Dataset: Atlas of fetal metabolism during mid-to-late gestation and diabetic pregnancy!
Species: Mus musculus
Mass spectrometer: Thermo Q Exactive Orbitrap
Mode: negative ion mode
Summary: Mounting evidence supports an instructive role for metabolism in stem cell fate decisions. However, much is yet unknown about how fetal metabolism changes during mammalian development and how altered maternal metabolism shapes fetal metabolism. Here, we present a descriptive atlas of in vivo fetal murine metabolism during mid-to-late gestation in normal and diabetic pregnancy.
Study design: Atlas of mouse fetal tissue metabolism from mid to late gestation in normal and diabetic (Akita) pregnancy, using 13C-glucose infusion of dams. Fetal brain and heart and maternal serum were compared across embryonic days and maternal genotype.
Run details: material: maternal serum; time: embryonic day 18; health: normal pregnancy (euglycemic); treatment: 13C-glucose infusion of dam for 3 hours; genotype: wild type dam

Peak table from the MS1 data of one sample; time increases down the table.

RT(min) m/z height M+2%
4.65 334.043 4.6e4 -
4.65 150.016 3.6e4 -
4.65 393.070 3.2e4 -
4.71 264.108 1.9e5 -
4.71 308.072 1.3e5 -
4.71 256.066 8.5e4 -
4.71 181.035 8.1e4 -
4.71 144.974 6.6e4 -
4.71 306.056 5.8e4 -
4.71 130.106 5.6e4 -
4.71 130.065 5.2e4 -
4.71 133.051 4.9e4 -
4.71 231.097 2.6e4 -
4.71 160.948 1.8e4 -
4.76 100.984 2.6e5 -
4.76 217.081 2.5e5 16
4.76 130.069 2.0e5 -
4.76 130.101 1.7e5 -
4.76 236.051 1.2e5 -
4.76 130.081 1.1e5 -
4.76 280.077 7.3e4 -
4.76 220.091 7.1e4 -
4.76 328.098 5.8e4 -
4.76 313.033 4.2e4 -
4.76 200.051 3.6e4 -
4.76 124.983 3.6e4 -
4.76 184.953 2.5e4 -
4.81 273.075 1.7e5 -
4.81 300.119 9.9e4 -
4.81 183.029 8.9e4 -
4.81 112.022 8.3e4 -
4.81 373.090 7.2e4 -
4.81 179.066 6.6e4 -
4.81 241.107 5.6e4 -
4.81 176.055 5.3e4 -
4.81 379.111 4.3e4 -
4.81 213.011 3.8e4 -
4.81 101.979 3.8e4 -
4.81 123.987 3.6e4 -
4.81 339.926 2.9e4 -
4.81 134.081 2.5e4 -
4.81 283.087 1.9e4 -
4.81 185.117 1.9e4 -
4.81 185.153 1.5e4 -
4.81 236.172 1.3e4 -
4.86 250.067 3.6e5 19
4.86 156.011 2.2e5 -
4.86 157.015 8.9e4 -
4.86 233.020 6.9e4 -
4.86 342.121 5.2e4 -
4.86 251.031 5.1e4 -
4.86 184.967 4.7e4 -
4.86 444.197 4.5e4 -
4.86 158.018 4.1e4 -
4.86 148.022 3.8e4 -
4.86 244.031 3.3e4 -
4.86 148.060 2.9e4 -
4.86 232.025 2.8e4 -
4.86 113.025 2.4e4 -
4.86 225.075 2.2e4 -
4.86 212.058 1.5e4 -
4.92 310.095 1.8e5 16
4.92 316.115 9.7e4 -
4.92 201.112 8.2e4 -
4.92 190.081 8.1e4 -
4.92 188.035 7.3e4 -
4.92 283.132 3.6e4 -
4.92 100.039 3.3e4 -
4.92 147.994 2.7e4 -
4.92 175.023 2.7e4 -
4.92 347.138 2.5e4 -
4.92 242.050 2.4e4 -
4.92 131.008 2.3e4 -
4.92 272.049 1.8e4 -
4.92 129.999 1.3e4 -
4.97 235.952 3.4e5 -
4.97 269.040 8.3e4 -
4.97 209.040 4.8e4 -
4.97 341.118 4.7e4 -
4.97 218.045 3.3e4 -
4.97 153.029 3.1e4 -
4.97 127.050 2.9e4 -
4.97 231.022 2.7e4 -
4.97 170.044 1.8e4 -
4.97 204.980 1.4e4 -
4.97 138.986 1.4e4 -
5.02 320.160 2.9e5 -
5.02 126.018 2.4e5 -
5.02 206.045 1.8e5 -
5.02 288.059 1.3e5 -
5.02 317.099 1.3e5 -
5.02 284.143 6.3e4 -
5.02 266.062 5.9e4 -
5.02 406.196 4.9e4 -
5.02 322.007 4.7e4 -
5.02 137.023 4.0e4 -
5.02 236.952 3.7e4 -
5.02 374.114 3.2e4 -
5.02 313.930 2.9e4 -
5.02 253.049 1.9e4 -
5.02 569.162 1.5e4 -
5.07 225.063 3.3e5 -
5.07 414.169 2.5e5 -
5.07 429.152 1.6e5 -
5.07 407.171 1.1e5 -
5.07 278.123 1.0e5 -
5.07 283.077 9.9e4 -
5.07 216.098 8.8e4 -
5.07 284.061 8.1e4 -
5.07 115.002 7.8e4 -
5.07 524.249 7.3e4 -
5.07 203.066 7.2e4 -
5.07 377.046 4.5e4 -
5.07 241.037 4.3e4 -
5.07 265.056 3.8e4 -
5.07 145.060 3.6e4 -
5.07 279.093 3.5e4 -
5.07 182.011 3.3e4 -
5.07 142.065 2.8e4 -
5.07 203.006 2.7e4 -
5.07 392.124 2.0e4 -
5.07 112.039 1.7e4 -
5.07 82.028 1.6e4 -
5.07 168.040 1.6e4 -
5.12 298.955 1.6e5 -
5.12 254.014 8.9e4 -
5.12 142.990 6.8e4 -
5.12 116.049 5.4e4 -
5.12 230.102 4.8e4 -
5.12 176.001 3.7e4 -
5.12 182.980 2.5e4 -
5.12 134.026 2.5e4 -
5.12 156.101 1.6e4 -
5.17 126.903 4.6e5 -
5.17 222.069 3.1e5 -
5.17 224.075 2.6e5 -
5.17 223.072 2.6e5 -
5.17 227.086 2.5e5 -
5.17 425.108 2.1e5 -
5.17 136.039 1.5e5 -
5.17 387.116 1.5e5 -
5.17 380.987 1.3e5 -
5.17 130.049 1.2e5 -
5.17 225.079 1.1e5 -
5.17 406.089 1.1e5 -
5.17 346.080 6.7e4 -
5.17 203.114 6.4e4 -
5.17 346.089 6.2e4 -
5.17 478.167 5.2e4 -
5.17 516.159 5.0e4 -
5.17 305.069 4.9e4 -
5.17 132.101 4.7e4 -
5.17 203.003 4.1e4 -
5.17 336.077 4.0e4 -
5.17 154.049 3.9e4 -
5.17 416.142 3.7e4 -
5.17 204.079 3.5e4 -
5.17 162.055 3.5e4 -
5.17 459.173 2.8e4 -
5.17 99.044 2.2e4 -
5.17 182.949 2.1e4 -
5.17 164.953 1.9e4 -
5.23 344.073 2.0e5 -
5.23 389.084 1.8e5 -
5.23 80.973 1.6e5 -
5.23 421.110 1.4e5 -
5.23 337.079 1.2e5 -
5.23 347.017 1.0e5 -
5.23 424.120 8.1e4 -
5.23 422.113 7.5e4 -
5.23 423.116 6.7e4 -
5.23 403.110 6.1e4 -
5.23 441.081 5.3e4 -
5.23 427.129 4.9e4 -
5.23 125.006 4.8e4 -
5.23 536.127 4.4e4 -
5.23 422.142 4.0e4 -
5.23 184.988 3.9e4 -
5.23 437.167 3.8e4 -
5.23 125.027 3.8e4 -
5.23 365.134 3.8e4 -
5.23 125.989 3.8e4 -
5.23 182.974 3.5e4 -
5.23 215.836 2.2e4 -
5.23 158.044 1.9e4 -
5.27 137.034 2.4e5 -
5.27 249.006 1.7e5 -
5.27 199.055 1.2e5 -
5.27 302.014 9.0e4 -
5.27 157.060 7.4e4 -
5.27 716.204 6.3e4 -
5.27 102.018 5.8e4 -
5.27 411.127 5.6e4 -
5.27 125.005 5.3e4 -
5.27 326.949 4.8e4 -
5.27 297.013 4.6e4 -
5.27 398.974 4.5e4 -
5.27 182.930 4.1e4 -
5.27 203.158 4.1e4 -
5.27 222.021 3.1e4 -
5.27 280.235 2.7e4 -
5.27 264.087 2.0e4 -
5.32 303.010 3.2e5 -
5.32 485.280 2.3e5 -
5.32 203.029 1.4e5 -
5.32 199.051 1.2e5 -
5.32 643.089 9.3e4 -
5.32 547.060 8.6e4 -
5.32 187.059 8.4e4 -
5.32 403.012 7.9e4 -
5.32 425.077 7.5e4 -
5.32 121.049 5.5e4 -
5.32 547.281 5.4e4 -
5.32 146.023 4.7e4 -
5.32 99.006 4.2e4 -
5.32 277.014 3.9e4 -
5.32 399.132 3.9e4 -
5.32 167.033 3.1e4 -
5.32 282.250 2.9e4 -
5.32 371.154 2.8e4 -
5.32 399.998 2.6e4 -
5.32 141.090 1.8e4 -
5.37 75.007 3.6e5 -
5.37 477.058 3.0e5 -
5.37 80.973 2.8e5 -
5.37 406.070 2.6e5 -
5.37 607.111 2.3e5 -
5.37 599.125 2.2e5 -
5.37 259.129 1.6e5 -
5.37 399.294 1.4e5 -
5.37 632.170 1.2e5 -
5.37 398.873 1.2e5 -
5.37 242.077 1.2e5 -
5.37 122.974 1.2e5 -
5.37 459.047 1.0e5 -
5.37 99.771 8.6e4 -
5.37 115.002 7.5e4 -
5.37 606.114 5.5e4 -
5.37 298.962 5.4e4 -
5.37 124.974 4.7e4 -
5.37 255.016 4.3e4 -
5.37 124.953 3.1e4 -
5.37 389.047 2.8e4 -
5.37 79.965 2.5e4 -
5.37 424.081 2.1e4 -
5.37 168.057 1.8e4 -
5.43 199.028 5.0e5 -
5.43 199.064 4.7e5 -
5.43 199.111 4.5e5 -
5.43 317.017 3.2e5 -
5.43 503.054 2.3e5 -
5.43 225.033 2.3e5 -
5.43 610.167 2.2e5 -
5.43 821.151 1.6e5 -
5.43 199.021 1.5e5 -
5.43 182.936 1.3e5 -
5.43 399.160 1.2e5 -
5.43 399.059 1.1e5 -
5.43 182.987 1.1e5 -
5.43 629.093 1.0e5 -
5.43 78.957 9.7e4 -
5.43 182.954 9.7e4 -
5.43 637.080 9.6e4 -
5.43 843.133 9.2e4 -
5.43 293.113 6.8e4 -
5.43 832.193 6.2e4 -
5.43 323.020 5.6e4 -
5.43 224.036 4.8e4 -
5.43 206.065 3.7e4 -
5.43 399.030 3.6e4 -
5.43 85.003 3.4e4 -
5.43 254.570 3.0e4 -
5.43 628.096 3.0e4 -
5.43 172.068 2.6e4 -
5.43 318.931 2.6e4 -
5.43 155.106 2.3e4 -
5.43 127.038 2.3e4 -
5.43 412.119 1.8e4 -
5.47 399.052 2.6e5 -
5.47 146.081 1.3e5 -
5.47 190.990 8.8e4 -
5.47 183.030 7.5e4 -
5.47 810.212 7.1e4 -
5.47 116.056 6.7e4 -
5.47 182.898 6.6e4 -
5.47 191.009 6.6e4 -
5.47 163.037 5.6e4 -
5.47 184.933 4.3e4 -
5.47 397.083 4.0e4 -
5.47 837.120 4.0e4 -
5.47 163.053 3.7e4 -
5.47 190.070 3.5e4 -
5.47 144.065 3.3e4 -
5.47 163.082 3.3e4 -
5.47 105.934 3.2e4 -
5.47 163.115 3.2e4 -
5.47 261.148 3.2e4 -
5.47 390.979 3.0e4 -
5.47 151.015 2.8e4 -
5.47 114.956 2.5e4 -
5.47 113.059 2.3e4 -
5.47 193.107 2.0e4 -
5.52 410.124 4.0e5 -
5.52 363.105 3.7e5 -
5.52 198.960 3.3e5 -
5.52 191.048 8.7e4 -
5.52 199.014 8.5e4 -
5.52 398.863 8.5e4 -
5.52 371.090 7.7e4 -
5.52 437.038 6.7e4 -
5.52 191.089 6.2e4 -
5.52 829.136 5.2e4 -
5.52 398.052 4.7e4 -
5.52 511.040 4.4e4 -
5.52 163.083 4.2e4 -
5.52 202.118 3.4e4 -
5.52 859.103 2.9e4 -
5.52 169.122 2.2e4 -
5.57 221.018 4.9e5 -
5.57 173.055 2.4e5 -
5.57 85.028 2.2e5 -
5.57 199.018 1.7e5 -
5.57 199.057 1.6e5 -
5.57 99.007 1.2e5 -
5.57 116.083 1.0e5 -
5.57 199.010 1.0e5 -
5.57 265.008 8.2e4 -
5.57 116.065 6.6e4 -
5.57 191.027 6.5e4 -
5.57 502.058 6.3e4 -
5.57 429.048 6.0e4 -
5.57 632.147 5.9e4 -
5.57 116.074 5.3e4 -
5.57 129.033 4.1e4 -
5.57 197.080 4.0e4 -
5.57 213.048 3.9e4 -
5.57 185.041 3.9e4 -
5.57 581.031 3.8e4 -
5.57 399.138 3.6e4 -
5.57 182.946 3.4e4 -
5.57 184.951 3.3e4 -
5.57 134.034 2.9e4 -
5.57 257.038 2.6e4 -
5.57 421.051 2.2e4 -
5.57 134.959 2.0e4 -
5.57 851.118 1.8e4 -
5.57 158.081 1.7e4 -
5.63 199.004 3.9e5 -
5.63 171.065 3.7e5 -
5.63 128.070 1.8e5 -
5.63 194.028 1.5e5 -
5.63 199.113 1.5e5 -
5.63 199.107 1.3e5 -
5.63 182.934 1.0e5 -
5.63 443.045 9.2e4 -
5.63 96.976 9.0e4 -
5.63 373.100 7.9e4 -
5.63 197.038 6.8e4 -
5.63 236.992 6.1e4 -
5.63 363.073 5.8e4 -
5.63 633.173 5.3e4 -
5.63 451.091 4.3e4 -
5.63 127.075 4.2e4 -
5.63 369.059 4.0e4 -
5.63 182.996 4.0e4 -
5.63 385.086 3.9e4 -
5.63 105.054 3.4e4 -
5.63 117.066 3.3e4 -
5.63 94.991 2.9e4 -
5.63 109.004 2.9e4 -
5.63 239.016 2.7e4 -
5.63 390.078 2.3e4 -
5.63 432.105 1.8e4 -
5.63 83.012 1.6e4 -
5.68 152.994 4.3e5 -
5.68 433.121 1.9e5 -
5.68 420.126 1.8e5 -
5.68 380.987 1.5e5 -
5.68 116.056 1.0e5 -
5.68 379.099 1.0e5 -
5.68 435.087 9.7e4 -
5.68 215.055 8.7e4 -
5.68 199.015 7.3e4 -
5.68 189.075 6.5e4 -
5.68 353.039 6.1e4 -
5.68 254.994 4.1e4 -
5.68 381.080 3.9e4 -
5.68 378.061 3.8e4 -
5.68 125.034 3.5e4 -
5.68 413.045 3.1e4 -
5.68 379.991 2.9e4 -
5.68 301.028 2.8e4 -
5.68 329.086 2.8e4 -
5.68 375.021 2.7e4 -
5.68 129.999 1.6e4 -
5.68 130.929 1.5e4 -
5.73 293.996 1.5e5 -
5.73 182.955 8.8e4 -
5.73 450.978 8.6e4 -
5.73 187.096 7.6e4 -
